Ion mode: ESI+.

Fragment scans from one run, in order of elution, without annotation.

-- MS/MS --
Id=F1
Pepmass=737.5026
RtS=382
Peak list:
[737.5026, 100]
[734.5500, 1]

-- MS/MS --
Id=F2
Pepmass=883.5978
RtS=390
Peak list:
[883.5947, 100]
[881.5773, 3]
[881.5259, 3]
[881.0347, 1]
[880.6512, 3]
[880.5286, 3]
[879.6473, 4]
[879.5784, 2]
[879.5165, 1]
[531.3721, 1]
[415.2287, 1]
[215.1299, 1]
[133.0869, 1]
[89.0606, 1]

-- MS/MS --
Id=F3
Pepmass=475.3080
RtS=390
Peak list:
[475.3054, 100]
[473.3443, 58]
[473.2896, 4]
[472.8371, 3]
[472.7910, 5]
[472.2983, 7]
[464.8203, 4]
[464.3149, 4]
[325.2761, 6]
[188.1015, 3]
[177.1061, 3]
[133.0853, 16]
[102.0671, 5]
[89.0602, 20]

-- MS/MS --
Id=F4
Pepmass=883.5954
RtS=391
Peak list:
[883.5966, 100]
[881.6196, 1]
[881.5544, 2]
[881.0350, 1]
[880.6458, 2]
[880.5477, 1]
[880.4527, 1]
[879.6352, 2]
[879.5404, 1]
[321.2389, 1]
[177.1092, 1]
[133.0883, 2]
[97.1030, 1]
[89.0605, 1]

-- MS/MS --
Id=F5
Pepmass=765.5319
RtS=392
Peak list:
[765.5341, 100]
[763.5168, 6]
[763.4811, 7]
[763.4019, 1]
[762.9388, 1]
[762.5058, 18]
[761.5063, 19]
[744.5597, 1]
[321.2578, 1]
[245.0661, 1]
[238.1539, 1]
[229.1468, 1]
[189.1104, 1]
[177.1107, 1]

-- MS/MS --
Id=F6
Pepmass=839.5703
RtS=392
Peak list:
[839.5708, 100]
[838.0200, 1]
[837.5297, 1]
[836.6119, 2]
[836.5088, 1]
[836.0255, 1]
[835.6199, 3]
[835.5220, 1]
[694.3483, 1]
[333.2080, 1]
[293.2037, 1]
[184.0738, 2]
[177.1255, 1]
[89.0607, 1]

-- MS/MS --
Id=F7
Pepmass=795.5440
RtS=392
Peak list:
[795.5436, 100]
[793.5211, 1]
[793.4677, 2]
[792.5799, 1]
[792.5172, 2]
[792.4578, 1]
[791.5982, 2]
[791.4797, 2]
[467.3758, 1]
[373.1875, 1]
[313.2715, 2]
[184.0749, 1]
[155.1078, 1]
[109.1039, 1]

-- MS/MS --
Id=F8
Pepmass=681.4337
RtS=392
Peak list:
[681.4329, 100]
[679.4841, 10]
[678.4815, 37]
[677.9524, 6]
[677.4832, 15]
[661.4374, 2]
[493.3226, 4]
[435.3351, 2]
[257.2458, 2]
[199.1274, 1]
[177.1129, 3]
[169.1967, 1]
[133.0853, 4]
[89.0617, 3]

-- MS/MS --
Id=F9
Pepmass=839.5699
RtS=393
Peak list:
[839.5703, 100]
[837.5595, 2]
[837.4956, 2]
[836.6074, 1]
[836.5047, 1]
[836.0151, 1]
[835.6199, 2]
[835.5243, 1]
[818.5934, 1]
[184.0720, 1]
[157.1022, 1]
[133.0943, 1]

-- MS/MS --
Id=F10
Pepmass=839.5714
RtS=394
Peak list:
[839.5706, 100]
[837.6344, 1]
[837.5292, 1]
[837.4877, 1]
[836.6271, 1]
[836.5206, 1]
[836.4537, 1]
[835.6152, 1]
[835.5380, 1]
[307.2587, 1]
[184.0731, 1]
[175.1021, 1]
[89.0581, 1]
[85.1024, 1]

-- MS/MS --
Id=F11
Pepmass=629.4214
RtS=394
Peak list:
[629.4224, 100]
[627.4216, 3]
[626.9304, 1]
[618.9129, 1]
[461.8095, 1]
[439.3587, 1]
[345.2460, 1]
[309.2786, 1]
[283.1718, 1]
[221.1391, 1]
[177.1104, 4]
[133.0804, 1]
[89.0610, 3]
[85.1003, 2]

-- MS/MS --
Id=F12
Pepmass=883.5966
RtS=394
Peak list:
[883.5971, 100]
[881.6416, 1]
[881.5406, 3]
[881.4893, 1]
[880.6494, 2]
[880.5491, 1]
[879.6315, 3]
[879.4984, 1]
[701.3925, 1]
[307.2578, 1]
[295.1497, 1]
[177.1106, 1]
[133.0872, 1]
[89.0611, 1]

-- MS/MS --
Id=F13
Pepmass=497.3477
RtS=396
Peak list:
[497.3430, 100]
[495.3568, 1]
[495.3098, 2]
[494.3040, 2]
[486.3332, 2]
[184.1185, 1]
[184.0699, 1]
[177.1137, 4]
[133.0858, 3]
[113.1333, 1]
[102.0685, 1]
[99.1158, 1]
[89.0586, 3]
[87.0461, 1]

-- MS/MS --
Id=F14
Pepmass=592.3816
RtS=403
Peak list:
[592.3796, 100]
[590.4331, 32]
[589.9047, 7]
[589.4280, 70]
[581.8978, 2]
[413.3828, 2]
[409.3451, 3]
[279.2075, 2]
[233.0682, 2]
[221.1362, 2]
[177.1102, 4]
[133.0856, 9]
[102.0674, 2]
[89.0593, 8]

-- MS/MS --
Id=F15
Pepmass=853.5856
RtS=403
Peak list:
[853.5859, 100]
[851.6304, 1]
[851.5723, 2]
[851.0370, 1]
[850.6263, 1]
[850.5174, 1]
[849.9637, 1]
[849.6339, 3]
[849.5413, 1]
[619.3373, 1]
[227.2020, 1]
[184.0685, 1]
[171.0971, 1]
[133.0883, 1]

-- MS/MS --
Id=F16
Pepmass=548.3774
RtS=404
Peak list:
[546.4045, 46]
[545.8579, 7]
[545.4027, 100]
[537.3648, 3]
[459.2894, 3]
[377.2106, 3]
[221.1374, 5]
[199.1257, 6]
[177.1124, 14]
[166.0947, 3]
[155.0979, 7]
[133.0853, 15]
[102.0678, 3]
[89.0588, 18]

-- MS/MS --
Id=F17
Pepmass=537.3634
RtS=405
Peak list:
[534.3491, 26]
[333.1894, 56]
[323.2314, 21]
[279.1992, 19]
[221.1386, 23]
[210.1189, 22]
[188.1042, 50]
[177.1129, 49]
[166.0909, 32]
[144.0782, 34]
[133.0853, 81]
[111.1155, 24]
[89.0593, 100]
[85.1002, 25]

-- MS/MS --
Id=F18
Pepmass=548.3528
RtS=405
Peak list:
[548.3536, 100]
[546.4054, 24]
[545.8699, 5]
[545.4031, 47]
[537.8674, 3]
[537.3638, 2]
[525.2931, 3]
[279.1774, 2]
[221.1387, 3]
[210.1126, 2]
[188.1059, 3]
[177.1130, 6]
[133.0853, 11]
[89.0590, 9]

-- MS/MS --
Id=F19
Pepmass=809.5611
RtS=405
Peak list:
[809.5601, 100]
[807.6044, 1]
[807.5461, 2]
[807.4885, 1]
[806.5098, 1]
[806.4677, 1]
[805.6136, 2]
[805.5137, 1]
[639.2176, 1]
[329.1862, 1]
[227.2156, 1]
[184.0751, 1]
[159.1169, 1]
[127.1500, 1]

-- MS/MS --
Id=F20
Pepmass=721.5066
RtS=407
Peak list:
[721.5080, 100]
[719.9316, 1]
[719.5009, 1]
[719.4515, 2]
[718.5469, 1]
[718.4492, 1]
[717.9464, 1]
[271.2664, 1]
[221.1147, 1]
[189.1156, 1]
[184.0757, 2]
[133.0846, 2]
[89.0589, 2]

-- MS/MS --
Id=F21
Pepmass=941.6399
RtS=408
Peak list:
[941.6386, 100]
[939.6867, 1]
[939.6441, 1]
[939.5774, 1]
[938.6772, 2]
[937.6885, 3]
[937.5385, 1]
[307.2595, 1]

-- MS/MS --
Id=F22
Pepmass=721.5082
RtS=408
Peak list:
[721.5082, 100]
[719.9384, 1]
[719.4838, 1]
[719.4362, 2]
[718.4675, 1]
[717.9516, 1]
[184.0756, 2]
[177.1103, 1]
[133.0832, 1]
[89.0585, 1]

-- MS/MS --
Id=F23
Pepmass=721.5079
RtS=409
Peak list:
[721.5071, 100]
[719.4351, 1]
[719.4014, 1]
[718.5455, 1]
[718.5174, 1]
[717.9496, 1]
[717.5290, 1]
[717.4531, 1]
[703.4435, 1]
[448.2357, 1]
[227.1222, 1]
[184.0724, 2]
[125.0972, 1]
[89.0599, 1]

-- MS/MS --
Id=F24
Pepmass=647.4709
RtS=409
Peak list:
[647.4703, 100]
[645.4236, 3]
[644.9163, 9]
[644.5223, 1]
[644.4172, 24]
[644.0081, 1]
[643.9150, 30]
[643.4172, 2]
[639.4199, 1]
[631.4468, 1]
[177.1161, 2]
[134.0913, 1]
[133.0851, 3]
[89.0606, 2]

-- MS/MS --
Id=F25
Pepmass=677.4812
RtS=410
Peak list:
[677.4807, 100]
[675.4343, 2]
[675.3879, 1]
[674.4520, 1]
[493.3547, 1]
[491.3353, 1]
[352.2600, 1]
[184.0723, 1]
[177.1171, 1]
[133.0850, 1]
[99.1139, 1]
[89.0603, 1]
[85.0994, 1]

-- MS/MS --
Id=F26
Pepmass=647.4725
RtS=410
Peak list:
[647.4697, 100]
[645.4559, 3]
[645.4208, 2]
[645.3693, 1]
[644.9189, 7]
[644.4187, 23]
[643.9153, 28]
[643.4117, 2]
[199.1264, 2]
[184.0721, 1]
[177.1143, 2]
[133.0879, 3]
[117.0888, 1]
[89.0572, 2]

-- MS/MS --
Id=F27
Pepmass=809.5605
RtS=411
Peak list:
[809.5594, 100]
[807.5350, 1]
[807.4868, 1]
[806.6091, 2]
[805.6033, 2]
[805.5215, 1]

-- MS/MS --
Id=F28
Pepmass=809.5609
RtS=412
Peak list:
[809.5598, 100]
[807.6147, 1]
[807.5366, 1]
[807.4631, 1]
[806.6140, 1]
[805.6140, 2]
[805.5297, 1]

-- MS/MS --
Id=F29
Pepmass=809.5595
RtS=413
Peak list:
[809.5600, 100]
[807.5321, 1]
[805.6051, 1]
[133.0847, 1]

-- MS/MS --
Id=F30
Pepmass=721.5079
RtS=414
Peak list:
[721.5077, 100]
[719.4870, 1]
[719.4249, 1]
[718.4567, 1]
[717.9598, 1]
[184.0736, 1]

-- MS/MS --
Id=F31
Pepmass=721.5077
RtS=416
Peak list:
[721.5075, 100]
[719.4839, 1]
[719.4321, 1]
[718.5563, 1]
[718.4661, 1]
[309.2799, 1]
[184.0718, 1]

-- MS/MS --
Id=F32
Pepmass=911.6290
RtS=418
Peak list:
[911.6276, 100]
[909.5935, 1]
[909.5454, 1]
[909.0715, 1]
[908.6772, 1]
[908.6027, 2]
[907.6772, 2]
[907.5988, 2]

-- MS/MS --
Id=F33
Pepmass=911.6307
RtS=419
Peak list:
[911.6287, 100]
[909.6050, 2]
[908.6747, 1]
[908.5986, 3]
[907.6741, 2]
[907.5936, 4]
[89.0598, 1]

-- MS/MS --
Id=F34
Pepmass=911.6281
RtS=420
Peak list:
[911.6283, 100]
[909.6032, 2]
[908.6691, 1]
[908.5993, 4]
[907.6671, 2]
[907.5951, 4]
[133.0829, 1]
[89.0586, 1]

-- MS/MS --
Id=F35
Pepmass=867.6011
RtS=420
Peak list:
[867.6013, 100]
[865.5638, 1]
[864.6519, 1]
[864.5729, 3]
[864.5076, 1]
[863.6459, 2]
[863.5715, 3]

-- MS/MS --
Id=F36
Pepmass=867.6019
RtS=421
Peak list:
[867.6015, 100]
[865.5792, 1]
[865.5073, 1]
[864.5762, 4]
[863.6505, 2]
[863.5721, 4]
[283.2637, 1]
[177.1136, 1]
[89.0574, 1]

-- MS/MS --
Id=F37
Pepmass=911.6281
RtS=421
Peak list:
[911.6276, 100]
[909.6124, 2]
[909.5166, 1]
[908.6879, 1]
[908.5999, 4]
[907.6725, 3]
[907.6000, 6]
[133.0827, 1]
[89.0614, 1]

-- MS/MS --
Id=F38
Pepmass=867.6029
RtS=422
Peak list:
[867.6014, 100]
[865.6498, 1]
[865.5829, 2]
[864.6484, 1]
[864.5715, 3]
[863.6517, 2]
[863.5682, 4]
[184.0715, 1]
[133.0868, 1]

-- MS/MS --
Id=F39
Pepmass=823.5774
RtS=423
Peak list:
[823.5753, 100]
[821.5526, 1]
[820.5519, 2]
[819.6140, 1]
[819.5461, 3]

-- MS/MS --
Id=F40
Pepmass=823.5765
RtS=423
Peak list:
[823.5761, 100]
[821.6385, 1]
[821.5505, 2]
[820.6308, 1]
[820.5433, 2]
[820.4836, 1]
[819.6233, 2]
[819.5471, 4]

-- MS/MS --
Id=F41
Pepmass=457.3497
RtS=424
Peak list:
[457.3514, 100]
[455.3514, 11]
[455.2749, 1]
[439.3562, 1]
[437.3394, 1]
[313.2821, 1]
[133.0880, 1]
[89.0585, 1]

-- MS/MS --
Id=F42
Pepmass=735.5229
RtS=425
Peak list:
[735.5233, 100]
[733.4531, 3]
[732.5694, 1]
[732.4906, 2]
[731.5723, 1]
[731.4951, 1]

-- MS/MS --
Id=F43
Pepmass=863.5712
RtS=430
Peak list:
[863.5723, 100]
[861.6135, 1]
[861.5347, 2]
[860.6368, 1]
[860.5616, 1]
[859.6157, 1]
[589.4888, 1]
[459.2704, 1]
[310.2822, 1]
[309.2783, 2]
[221.1426, 1]
[184.0737, 1]
[177.1122, 1]
[133.0855, 2]

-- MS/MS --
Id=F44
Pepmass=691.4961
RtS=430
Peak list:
[691.4969, 100]
[689.4749, 3]
[688.4684, 4]
[687.4652, 1]
[184.0733, 1]
[133.0849, 1]
[89.0599, 1]

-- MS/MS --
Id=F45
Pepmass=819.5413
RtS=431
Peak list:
[819.5452, 100]
[818.0048, 1]
[817.5395, 2]
[817.4850, 2]
[815.6973, 1]
[815.5833, 1]
[801.5869, 1]
[757.5684, 1]
[537.2947, 1]
[309.2777, 2]
[184.0727, 4]
[134.0899, 1]
[133.0833, 1]
[89.0589, 1]

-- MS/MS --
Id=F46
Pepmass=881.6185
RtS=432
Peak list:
[881.6171, 100]
[879.5529, 2]
[878.6655, 1]
[878.5530, 4]
[877.6674, 2]
[877.5581, 4]
[820.5341, 1]
[628.4237, 1]
[467.3818, 1]
[321.2293, 1]
[309.2757, 1]
[215.1259, 1]
[133.0872, 1]
[89.0592, 1]

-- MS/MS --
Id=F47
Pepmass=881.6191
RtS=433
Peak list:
[881.6174, 100]
[879.5638, 2]
[879.4667, 1]
[878.6756, 1]
[878.6005, 1]
[878.5480, 2]
[877.6552, 1]
[877.5438, 3]
[467.3711, 1]
[184.0723, 1]
[133.0831, 1]
[89.0583, 1]

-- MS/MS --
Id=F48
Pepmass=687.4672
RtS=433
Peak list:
[687.4637, 100]
[685.4964, 2]
[685.4196, 6]
[684.9170, 3]
[684.5137, 2]
[684.4175, 4]
[285.2794, 2]
[283.2633, 3]
[227.2414, 3]
[221.1401, 2]
[177.1106, 2]
[103.0772, 2]
[89.0577, 5]
[85.1021, 3]

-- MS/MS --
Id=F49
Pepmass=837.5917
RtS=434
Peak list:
[837.5914, 100]
[835.6187, 1]
[835.5286, 1]
[835.0284, 1]
[834.5408, 2]
[833.6412, 2]
[833.5178, 2]
[833.4736, 1]
[309.2762, 1]
[184.0715, 1]

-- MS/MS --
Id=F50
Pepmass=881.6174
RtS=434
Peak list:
[881.6184, 100]
[879.6057, 2]
[878.6677, 1]
[878.5963, 1]
[878.5505, 2]
[877.6654, 1]
[877.6066, 1]
[877.5532, 1]
[877.5026, 1]
[623.4924, 1]
[467.3741, 1]
[309.2773, 1]
[215.1268, 1]
[133.0851, 1]

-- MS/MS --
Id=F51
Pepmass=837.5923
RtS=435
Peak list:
[837.5910, 100]
[835.6099, 1]
[835.5364, 1]
[835.4925, 1]
[834.6423, 1]
[834.5322, 2]
[834.4766, 1]
[834.0304, 1]
[833.6403, 2]
[833.5371, 2]
[309.2756, 1]
[187.1366, 1]
[184.0693, 1]
[133.0858, 1]

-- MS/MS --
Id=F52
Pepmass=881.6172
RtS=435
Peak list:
[881.6165, 100]
[879.5607, 2]
[878.6677, 1]
[878.5504, 1]
[878.5065, 1]
[877.6669, 1]
[877.5467, 2]
[623.4899, 1]
[467.3740, 1]
[309.2754, 1]
[227.1221, 1]
[184.0736, 1]
[133.0930, 1]
[89.0605, 1]

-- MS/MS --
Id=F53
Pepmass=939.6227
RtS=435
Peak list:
[939.6287, 100]
[938.0912, 4]
[937.6432, 4]
[937.5980, 6]
[937.0893, 4]
[936.7036, 3]
[936.6064, 7]
[936.5510, 3]
[935.7111, 3]
[935.6516, 4]
[935.5856, 9]
[684.3819, 3]
[495.3297, 3]
[284.2725, 3]

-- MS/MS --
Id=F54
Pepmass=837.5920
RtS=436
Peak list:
[837.5908, 100]
[835.5720, 1]
[835.5099, 1]
[834.5364, 1]
[834.4541, 1]
[834.0228, 1]
[833.6307, 2]
[833.5242, 1]
[400.3095, 1]
[309.2779, 1]
[185.1177, 1]
[184.0721, 1]
[133.0857, 1]

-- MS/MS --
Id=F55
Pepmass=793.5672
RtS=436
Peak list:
[793.5635, 100]
[791.5144, 1]
[791.4666, 2]
[790.4990, 2]
[790.4464, 1]
[790.0087, 1]
[789.6126, 1]
[789.4932, 2]
[789.4514, 1]
[309.2806, 2]
[283.2589, 1]
[215.1288, 1]
[184.0738, 1]
[133.0851, 1]

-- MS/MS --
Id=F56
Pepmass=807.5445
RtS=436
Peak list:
[807.5454, 100]
[806.0079, 1]
[805.5701, 1]
[805.5236, 2]
[805.0151, 2]
[804.5880, 1]
[804.5265, 2]
[803.5948, 1]
[803.5308, 1]
[551.3039, 2]
[284.2643, 2]
[283.2651, 2]
[184.0732, 3]
[177.1082, 1]

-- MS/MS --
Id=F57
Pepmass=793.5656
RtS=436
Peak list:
[793.5653, 100]
[791.5389, 2]
[791.4880, 2]
[790.6067, 1]
[790.5212, 1]
[790.4435, 1]
[790.0236, 1]
[789.6108, 1]
[789.5174, 1]
[457.2252, 1]
[397.4478, 1]
[377.2185, 1]
[309.2759, 1]
[283.2569, 1]

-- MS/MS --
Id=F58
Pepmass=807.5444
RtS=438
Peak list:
[807.5444, 100]
[806.0187, 1]
[805.5128, 3]
[805.0179, 4]
[804.5867, 1]
[804.5151, 7]
[803.5951, 1]
[803.5327, 1]
[551.3019, 1]
[285.2733, 1]
[284.2686, 1]
[283.2627, 1]
[184.0727, 6]
[177.1131, 1]

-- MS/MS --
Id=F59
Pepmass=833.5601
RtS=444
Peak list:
[833.5592, 100]
[831.5578, 1]
[831.5068, 1]
[830.6189, 1]
[830.5336, 1]
[829.6140, 1]
[551.3002, 2]
[310.2870, 1]
[309.2730, 1]
[283.2663, 1]
[184.0712, 1]
[177.1121, 1]
[113.1323, 1]
[89.0615, 1]

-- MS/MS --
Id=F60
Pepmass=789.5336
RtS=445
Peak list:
[789.5339, 100]
[787.5978, 1]
[787.4707, 1]
[786.5806, 1]
[785.5858, 1]
[507.2786, 2]
[310.2816, 2]
[309.2793, 3]
[285.2659, 1]
[215.1246, 1]
[89.0591, 1]

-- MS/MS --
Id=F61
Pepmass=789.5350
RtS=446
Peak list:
[789.5318, 100]
[787.5266, 1]
[786.5873, 2]
[786.5146, 1]
[786.4684, 1]
[785.5629, 1]
[785.4983, 1]
[469.3143, 1]
[310.2765, 1]
[309.2743, 3]
[283.2692, 1]
[265.2087, 1]
[184.0729, 3]
[89.0588, 2]

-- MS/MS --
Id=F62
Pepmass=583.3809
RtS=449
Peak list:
[583.3812, 100]
[581.3658, 2]
[526.3786, 2]
[525.4031, 2]
[320.1348, 3]
[319.1364, 7]
[311.2909, 7]
[309.2769, 3]
[283.2628, 3]
[265.1749, 1]
[215.1301, 2]
[210.1126, 2]
[133.0861, 2]
[89.0556, 2]

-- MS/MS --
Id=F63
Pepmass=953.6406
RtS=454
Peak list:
[953.6419, 100]
[951.6235, 2]
[950.6740, 1]
[950.5894, 1]
[949.7066, 1]
[949.6245, 1]
[670.3674, 1]
[627.3848, 1]
[524.3657, 1]
[312.3047, 1]
[311.2913, 1]
[309.2812, 1]
[173.1192, 1]
[99.0479, 1]

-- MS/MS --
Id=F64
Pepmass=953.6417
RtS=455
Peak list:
[953.6397, 100]
[951.6437, 2]
[951.0673, 1]
[950.7042, 1]
[950.6246, 1]
[949.6927, 1]
[949.5892, 1]
[932.6104, 1]
[437.3227, 1]
[312.2996, 1]
[311.2957, 1]
[309.2780, 1]
[133.0846, 1]
[89.0614, 1]

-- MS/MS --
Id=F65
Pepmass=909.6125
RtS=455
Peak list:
[909.6138, 100]
[908.0792, 2]
[907.6207, 2]
[907.5831, 2]
[906.6368, 1]
[906.5587, 1]
[906.0525, 1]
[905.6462, 2]
[905.6044, 2]
[626.3357, 1]
[625.3378, 2]
[312.2975, 1]
[309.2821, 1]
[131.0700, 1]

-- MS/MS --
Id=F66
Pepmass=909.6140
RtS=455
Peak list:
[909.6135, 100]
[908.0781, 1]
[907.5787, 2]
[906.6484, 1]
[906.5771, 1]
[905.6502, 1]
[905.6023, 1]
[625.3405, 1]
[311.2948, 1]
[310.2818, 1]
[309.2744, 1]
[283.2714, 1]
[177.1106, 1]
[133.0866, 1]

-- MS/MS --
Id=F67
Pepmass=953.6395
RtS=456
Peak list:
[953.6395, 100]
[952.0663, 1]
[951.6508, 2]
[951.6091, 2]
[950.6952, 2]
[950.5909, 1]
[949.6934, 1]
[949.6565, 1]
[669.3668, 1]
[523.3525, 1]
[312.2995, 1]
[311.2928, 3]
[309.2833, 2]
[215.1260, 1]

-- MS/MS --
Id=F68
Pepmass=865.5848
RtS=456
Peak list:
[865.5871, 100]
[864.0547, 6]
[863.8345, 1]
[863.6866, 1]
[863.5533, 4]
[863.0173, 1]
[862.5754, 2]
[862.0201, 1]
[861.6182, 1]
[861.5338, 1]
[581.3138, 1]
[309.2816, 2]
[215.1287, 2]
[199.1347, 1]

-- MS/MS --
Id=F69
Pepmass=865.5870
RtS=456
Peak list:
[865.5870, 100]
[864.0559, 4]
[863.5615, 5]
[863.4730, 1]
[863.0361, 1]
[862.6404, 1]
[862.5577, 2]
[861.6456, 1]
[861.5845, 1]
[844.6108, 1]
[581.3234, 1]
[311.2914, 2]
[209.1536, 1]
[133.0835, 1]

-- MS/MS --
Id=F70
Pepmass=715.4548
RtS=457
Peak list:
[715.4540, 100]
[713.9363, 5]
[713.4703, 15]
[712.9787, 19]
[712.4478, 5]
[711.9493, 9]
[312.3000, 3]
[311.2939, 27]
[309.2722, 5]
[215.1321, 4]
[144.1013, 4]
[133.0862, 3]
[131.0869, 3]
[109.1000, 5]

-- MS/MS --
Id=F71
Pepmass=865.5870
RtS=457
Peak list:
[865.5882, 100]
[864.0487, 3]
[863.5861, 3]
[863.5549, 4]
[863.4892, 1]
[863.0497, 1]
[862.5742, 2]
[861.6229, 1]
[861.5776, 1]
[581.3019, 1]
[312.2954, 1]
[311.2894, 1]
[283.2621, 1]
[227.1310, 1]

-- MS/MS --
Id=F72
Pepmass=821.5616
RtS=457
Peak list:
[821.5615, 100]
[820.0269, 9]
[819.5287, 13]
[818.6107, 1]
[818.5427, 3]
[818.0444, 1]
[818.0069, 1]
[817.5282, 2]
[537.2790, 2]
[311.2958, 1]
[309.2827, 1]
[283.2602, 1]
[259.1577, 1]
[184.0729, 2]

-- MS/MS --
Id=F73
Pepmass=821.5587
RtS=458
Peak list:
[821.5602, 100]
[820.0266, 7]
[819.5317, 10]
[818.5897, 1]
[818.5173, 4]
[818.0333, 2]
[817.5950, 1]
[817.5200, 2]
[817.4725, 1]
[538.2833, 1]
[311.2925, 1]
[310.2854, 1]
[309.2753, 1]
[184.0732, 2]

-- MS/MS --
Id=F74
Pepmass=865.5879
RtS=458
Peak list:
[865.5875, 100]
[864.0466, 3]
[863.5620, 5]
[863.0839, 1]
[863.0464, 1]
[862.5434, 2]
[862.1802, 1]
[861.5842, 2]
[581.3162, 2]
[311.2973, 2]
[309.2789, 2]
[169.1266, 1]
[133.0746, 1]
[89.0593, 1]

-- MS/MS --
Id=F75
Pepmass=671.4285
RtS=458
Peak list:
[671.4269, 100]
[669.4545, 18]
[668.9564, 8]
[668.9127, 6]
[668.4661, 6]
[668.4045, 7]
[667.9158, 5]
[660.4412, 6]
[312.3008, 6]
[311.2955, 22]
[309.2752, 4]
[283.2662, 6]
[133.0856, 5]
[89.0599, 6]

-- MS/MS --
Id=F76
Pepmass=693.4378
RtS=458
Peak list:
[693.4411, 100]
[691.4847, 28]
[690.9626, 13]
[690.4870, 72]
[690.4207, 12]
[689.9286, 10]
[689.4824, 43]
[312.2932, 4]
[311.2945, 16]
[309.2790, 6]
[283.2651, 7]
[215.1317, 4]
[184.0732, 9]
[133.0857, 10]

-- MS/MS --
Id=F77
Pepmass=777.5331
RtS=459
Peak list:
[777.5334, 100]
[776.0002, 11]
[775.4987, 18]
[775.1464, 1]
[774.9838, 1]
[774.4719, 3]
[773.9813, 2]
[773.5341, 1]
[766.4728, 1]
[493.2531, 1]
[323.2516, 1]
[312.3003, 1]
[309.2768, 3]
[215.1245, 3]

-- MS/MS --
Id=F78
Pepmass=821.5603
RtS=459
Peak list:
[821.5597, 100]
[820.0253, 4]
[819.5259, 8]
[819.0055, 1]
[818.5491, 1]
[818.5128, 1]
[817.5517, 1]
[817.4920, 1]
[537.2886, 2]
[311.2898, 1]
[309.2784, 1]
[309.1786, 1]
[283.2635, 1]
[184.0731, 3]

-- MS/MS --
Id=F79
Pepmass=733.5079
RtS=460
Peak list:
[733.5072, 100]
[731.9741, 8]
[731.4747, 11]
[730.9711, 2]
[730.4673, 6]
[730.1193, 1]
[729.7850, 2]
[729.4500, 1]
[722.4657, 1]
[449.2444, 2]
[311.2931, 3]
[309.2825, 2]
[283.2673, 1]
[215.1298, 2]

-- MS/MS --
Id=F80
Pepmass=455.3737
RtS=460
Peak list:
[455.3716, 100]
[453.3451, 13]
[438.3582, 10]
[437.3724, 17]
[250.2164, 9]
[201.1706, 8]
[199.1299, 11]
[195.1184, 9]
[191.1318, 8]
[187.1478, 9]
[125.0999, 13]
[107.0875, 8]
[95.0868, 16]
[77.0392, 8]

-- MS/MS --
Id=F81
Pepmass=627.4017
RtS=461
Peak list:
[627.4028, 100]
[625.4323, 11]
[625.0332, 6]
[624.9238, 10]
[624.8839, 9]
[624.3932, 8]
[624.0311, 27]
[455.3739, 4]
[439.3580, 8]
[425.3828, 5]
[421.3480, 5]
[312.2976, 9]
[311.2970, 18]
[133.0854, 7]

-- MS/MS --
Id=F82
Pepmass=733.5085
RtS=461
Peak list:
[733.5082, 100]
[731.9788, 10]
[731.4727, 13]
[730.9714, 3]
[730.4782, 5]
[729.5112, 3]
[449.2369, 1]
[311.2970, 2]
[309.2805, 5]
[283.2631, 3]
[215.1265, 2]
[211.1392, 1]
[199.1313, 2]
[189.0740, 1]

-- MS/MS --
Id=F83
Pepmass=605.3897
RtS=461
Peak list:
[605.3894, 100]
[603.4362, 9]
[603.3824, 6]
[602.9128, 8]
[602.4323, 41]
[601.4276, 5]
[594.3959, 2]
[312.3027, 5]
[311.2945, 15]
[283.2643, 3]
[199.1268, 3]
[177.1102, 3]
[137.1331, 2]
[121.1018, 2]

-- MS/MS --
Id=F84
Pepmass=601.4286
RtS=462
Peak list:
[601.4276, 100]
[599.9039, 3]
[599.4691, 2]
[599.4024, 6]
[598.8945, 6]
[598.3954, 11]
[594.3910, 2]
[311.2961, 17]
[284.2660, 2]
[254.1349, 2]
[177.1145, 4]
[141.0924, 2]
[133.0849, 2]
[89.0603, 2]

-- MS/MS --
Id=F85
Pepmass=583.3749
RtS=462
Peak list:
[583.3755, 100]
[581.4067, 7]
[581.3660, 4]
[580.9186, 4]
[580.8589, 4]
[579.8582, 2]
[541.6970, 2]
[312.2988, 7]
[311.2927, 17]
[283.2607, 3]
[254.1481, 3]
[232.1227, 2]
[105.0695, 3]
[89.0587, 5]

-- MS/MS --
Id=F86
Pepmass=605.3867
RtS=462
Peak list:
[605.3902, 100]
[603.4302, 9]
[603.3821, 8]
[603.3206, 5]
[602.9006, 10]
[602.4355, 39]
[602.3791, 10]
[601.4253, 6]
[425.3447, 4]
[421.3431, 5]
[312.2902, 4]
[311.2981, 14]
[97.1000, 4]
[81.0687, 4]

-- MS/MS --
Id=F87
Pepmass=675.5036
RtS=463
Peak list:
[675.5024, 100]
[673.9418, 2]
[673.4774, 6]
[672.9469, 3]
[672.9138, 2]
[672.4407, 6]
[672.0883, 2]
[671.9522, 2]
[311.2976, 4]
[309.2734, 3]
[199.1309, 2]
[184.0736, 5]
[133.0865, 3]
[89.0577, 3]

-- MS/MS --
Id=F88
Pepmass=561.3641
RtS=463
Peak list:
[561.3630, 100]
[559.4174, 4]
[559.3811, 6]
[558.8831, 4]
[558.4088, 17]
[312.2972, 3]
[311.2956, 32]
[309.2789, 3]
[243.1495, 3]
[221.1387, 3]
[210.1183, 3]
[166.0918, 3]
[133.0872, 8]
[89.0581, 6]

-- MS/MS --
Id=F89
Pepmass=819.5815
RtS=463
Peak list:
[819.5777, 100]
[818.0099, 7]
[817.6094, 4]
[817.5260, 15]
[817.0031, 8]
[816.6942, 3]
[816.6097, 4]
[816.5105, 16]
[816.0067, 27]
[815.5072, 19]
[311.2939, 7]
[216.1319, 4]
[189.1190, 3]
[184.0749, 19]

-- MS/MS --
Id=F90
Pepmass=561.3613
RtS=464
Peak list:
[561.3622, 100]
[559.4423, 4]
[559.3895, 7]
[558.8489, 3]
[558.4373, 5]
[558.4076, 5]
[550.8687, 4]
[550.3978, 2]
[312.3016, 3]
[311.2959, 17]
[286.1929, 2]
[232.1257, 4]
[127.1461, 3]
[89.0559, 2]

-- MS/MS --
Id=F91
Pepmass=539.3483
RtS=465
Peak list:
[539.3481, 100]
[537.3726, 7]
[529.3249, 2]
[503.8495, 2]
[321.2294, 2]
[312.3025, 5]
[311.2946, 18]
[299.3009, 1]
[277.1742, 2]
[225.1125, 1]
[177.1119, 2]
[150.1033, 1]
[133.0832, 2]
[97.1013, 1]
